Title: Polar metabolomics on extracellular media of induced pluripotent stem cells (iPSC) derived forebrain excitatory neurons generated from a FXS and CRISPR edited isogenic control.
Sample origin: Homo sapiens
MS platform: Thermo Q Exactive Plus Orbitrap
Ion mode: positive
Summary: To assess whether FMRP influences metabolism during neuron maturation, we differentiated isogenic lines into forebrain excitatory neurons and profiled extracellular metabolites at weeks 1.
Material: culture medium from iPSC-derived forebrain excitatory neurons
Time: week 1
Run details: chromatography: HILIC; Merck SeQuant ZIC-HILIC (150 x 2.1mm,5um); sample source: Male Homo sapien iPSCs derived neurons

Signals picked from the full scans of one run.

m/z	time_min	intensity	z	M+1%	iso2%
158.118	0.05	5.3e5	-	-	-
98.072	0.10	1.8e6	-	-	-
97.076	0.10	1.3e6	-	-	-
112.087	0.10	1.2e6	-	-	-
110.072	0.10	8.0e5	-	-	-
124.087	0.10	5.9e5	-	-	-
74.097	0.15	3.7e6	-	-	-
112.087	0.20	1.3e6	-	-	-
73.077	0.22	1.7e6	-	-	-
136.062	0.34	1.4e6	-	-	-
90.092	0.54	1.3e6	-	-	-
72.081	0.54	5.4e5	-	-	-
107.061	0.61	8.9e5	-	-	-
136.062	0.63	1.5e6	-	-	-
74.097	0.68	3.6e6	-	-	-
130.123	0.78	7.1e5	-	-	-
136.062	0.83	1.5e6	-	-	-
90.092	0.83	1.2e6	-	-	-
130.159	1.04	1.1e7	1	0	-
73.077	1.04	1.8e6	-	-	-
90.092	1.04	1.3e6	-	-	-
131.162	1.07	9.5e5	1	5	-
88.076	1.12	2.7e6	-	-	-
72.081	1.12	5.5e5	1	6	-
127.087	1.14	6.0e5	-	-	-
97.076	1.19	1.2e6	-	-	-
130.123	1.19	7.4e5	-	-	-
104.107	1.38	8.4e5	-	-	-
107.061	1.48	5.7e5	-	-	-
113.071	1.58	5.5e5	-	-	-
119.090	1.60	6.7e5	-	-	-
74.097	1.80	4.4e6	-	-	-
237.196	1.82	1.0e6	1	16	-
97.076	1.94	1.2e6	-	-	-
449.348	1.97	1.6e6	1	30	-
393.286	1.99	5.0e6	1	23	3
376.259	1.99	3.4e6	1	25	3
449.312	1.99	2.2e6	1	25	-
421.317	1.99	7.7e5	1	29	-
415.211	2.01	1.3e6	1	22	-
98.984	2.01	6.6e5	-	-	-
432.238	2.01	5.9e5	1	31	-
354.090	2.01	5.4e5	-	-	-
387.180	2.04	1.4e6	1	26	-
137.059	2.09	5.9e5	-	-	-
470.143	2.11	4.9e8	1	20	3
206.104	2.11	9.1e7	1	9	-
939.279	2.11	2.7e7	1	43	13
265.047	2.11	2.4e7	1	10	2
98.985	2.11	3.5e6	-	-	-
97.029	2.11	2.0e6	1	7	-
176.995	2.11	1.8e6	-	-	-
207.101	2.11	1.7e6	1	8	-
104.364	2.11	1.2e6	-	-	-
117.535	2.11	1.1e6	-	-	-
71.048	2.11	6.4e5	-	-	-
136.062	2.13	3.3e7	1	6	-
140.011	2.13	1.4e6	-	-	-
119.035	2.13	8.6e5	-	-	-
279.093	2.20	6.7e5	1	31	-
408.187	2.23	5.6e5	-	-	-
123.081	2.25	6.3e5	-	-	-
290.269	2.27	9.3e6	1	17	1
961.261	2.27	9.4e5	1	48	-
492.125	2.30	2.1e6	-	-	-
226.180	2.35	1.1e6	1	17	-
228.085	2.37	7.7e5	-	-	-
309.148	2.39	1.2e7	1	12	4
240.123	2.39	9.0e5	1	15	-
98.072	2.39	8.2e5	-	-	-
331.130	2.39	5.5e5	1	14	-
708.242	2.42	1.9e6	1	35	9
343.295	2.42	5.4e5	1	25	-
266.161	2.44	1.5e6	1	12	-
611.189	2.44	1.1e6	1	27	-
168.069	2.46	2.7e6	1	6	4
275.139	2.46	9.3e5	1	18	-
190.051	2.46	6.0e5	-	-	-
220.097	2.51	1.3e6	1	10	-
239.149	2.51	1.2e6	1	10	-
112.087	2.51	9.9e5	-	-	-
239.139	2.51	9.0e5	1	11	-
488.154	2.51	7.7e5	1	22	-
282.114	2.54	4.3e6	2	24	-
130.159	2.54	1.3e6	-	-	-
98.072	2.54	1.2e6	-	-	-
110.072	2.54	6.7e5	-	-	-
130.123	2.54	6.4e5	-	-	-
195.123	2.56	8.5e5	1	11	-
104.071	2.56	8.0e5	1	6	-
90.092	2.58	1.1e6	-	-	-
112.087	2.58	9.5e5	-	-	-
114.092	2.63	1.7e7	1	7	-
422.083	2.63	1.8e6	1	17	-
194.085	2.63	1.0e6	1	13	-
400.101	2.66	8.7e7	1	15	2
95.061	2.66	7.9e5	-	-	-
267.145	2.66	6.6e5	1	13	-
799.195	2.68	7.5e5	1	29	-
73.077	2.73	1.5e6	-	-	-
